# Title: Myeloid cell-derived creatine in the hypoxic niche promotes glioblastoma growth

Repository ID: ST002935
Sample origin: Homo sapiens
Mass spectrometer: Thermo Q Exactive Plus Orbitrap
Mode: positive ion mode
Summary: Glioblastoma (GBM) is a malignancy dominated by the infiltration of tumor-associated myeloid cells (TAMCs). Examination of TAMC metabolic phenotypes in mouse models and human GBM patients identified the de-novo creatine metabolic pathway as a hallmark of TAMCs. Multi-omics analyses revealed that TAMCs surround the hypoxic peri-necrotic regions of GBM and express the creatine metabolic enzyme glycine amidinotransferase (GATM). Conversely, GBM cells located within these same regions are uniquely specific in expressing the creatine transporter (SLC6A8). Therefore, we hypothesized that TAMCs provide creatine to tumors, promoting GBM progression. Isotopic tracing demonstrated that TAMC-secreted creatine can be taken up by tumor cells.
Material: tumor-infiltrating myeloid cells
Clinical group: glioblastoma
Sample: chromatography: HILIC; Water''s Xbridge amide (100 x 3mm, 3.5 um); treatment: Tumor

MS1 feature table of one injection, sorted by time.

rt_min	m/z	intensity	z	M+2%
9.97	150.058	1.5e5	1	-
9.97	216.868	1.2e5	-	-
9.97	360.813	9.6e4	-	-
9.97	233.079	7.1e4	-	-
9.97	322.858	6.8e4	-	-
9.97	79.993	6.2e4	-	-
9.97	166.951	6.0e4	-	-
9.97	139.915	5.1e4	-	-
9.97	450.720	4.9e4	-	-
9.97	334.790	4.8e4	-	-
9.97	419.315	4.1e4	-	-
9.97	273.121	3.2e4	-	-
9.97	350.895	3.0e4	-	-
9.97	154.885	3.0e4	-	-
9.97	286.785	3.0e4	-	-
9.97	155.081	2.6e4	-	-
9.97	194.899	2.5e4	-	-
9.97	189.052	2.4e4	-	-
9.97	165.102	2.3e4	-	-
9.97	98.071	1.9e4	-	-
10.00	126.055	6.1e4	-	-
10.00	171.113	3.2e4	-	-
10.00	437.042	2.5e4	-	-
10.00	290.800	2.4e4	-	-
10.00	123.014	2.0e4	-	-
10.03	236.831	3.9e4	-	-
10.03	163.972	3.6e4	-	-
10.03	166.097	2.3e4	-	-
10.07	286.249	8.5e4	-	-
10.07	152.888	6.7e4	-	-
10.07	308.091	5.3e4	-	-
10.07	155.087	3.5e4	-	-
10.07	196.878	3.4e4	-	-
10.07	109.076	2.3e4	-	-
10.07	210.133	2.3e4	-	-
10.07	73.076	1.7e4	-	-
10.10	124.087	1.4e5	-	-
10.10	153.090	1.0e5	-	-
10.10	200.894	6.4e4	-	-
10.10	117.113	6.0e4	-	-
10.10	218.860	5.2e4	-	-
10.10	83.064	3.2e4	-	-
10.10	158.922	2.3e4	-	-
10.10	60.058	2.1e4	-	-
10.17	184.920	2.0e5	-	-
10.17	146.925	1.6e5	-	-
10.17	180.987	1.1e5	-	-
10.20	212.936	2.5e5	-	-
10.20	304.008	2.1e5	-	-
10.20	122.964	2.0e5	-	-
10.20	318.900	1.4e5	-	-
10.20	274.911	1.2e5	-	-
10.23	203.973	2.2e5	-	-
10.23	76.039	2.0e5	-	-
10.23	286.951	1.0e5	-	-
10.26	267.216	2.3e5	-	-
10.26	128.071	2.1e5	-	-
10.26	128.948	2.1e5	-	-
10.29	105.030	2.2e5	-	-
10.29	350.918	2.0e5	-	-
10.32	378.921	1.9e5	-	-
10.32	195.123	1.6e5	-	-
10.35	414.955	2.3e5	-	-
10.35	199.108	2.0e5	-	-
10.38	117.074	1.5e5	-	-
10.41	101.071	2.3e5	-	-
10.41	82.945	2.0e5	-	-
10.44	62.486	1.8e5	-	-
10.58	674.455	2.3e5	-	-
10.70	121.974	2.2e5	-	-
10.73	438.942	2.3e5	-	-
10.73	122.964	2.0e5	-	-
10.77	122.945	2.5e5	-	-
10.77	358.918	2.1e5	-	-
10.77	203.223	1.6e5	-	-
10.77	94.053	1.2e5	-	-
10.77	218.943	9.5e4	-	-
10.77	142.948	6.9e4	-	-
10.77	123.971	6.7e4	-	-
10.80	380.988	2.5e5	-	-
10.80	400.972	2.1e5	1	68
10.80	526.883	1.6e5	-	-
10.80	226.930	1.5e5	-	-
10.80	270.894	1.1e5	-	-
10.80	186.912	1.1e5	-	-
10.80	329.006	8.2e4	-	-
10.80	263.032	7.0e4	-	-
10.80	64.013	4.8e4	-	-
10.83	261.131	1.3e5	-	-
10.83	226.904	9.3e4	-	-
10.83	292.876	8.8e4	-	-
10.83	312.892	8.8e4	-	-
10.83	209.972	7.2e4	-	-
10.83	228.910	5.8e4	-	-
10.83	117.102	3.8e4	-	-
10.83	96.044	2.7e4	-	-
10.86	354.877	8.7e4	-	-
10.86	112.112	6.0e4	-	-
10.86	500.859	5.0e4	-	-
10.86	89.107	4.7e4	-	-
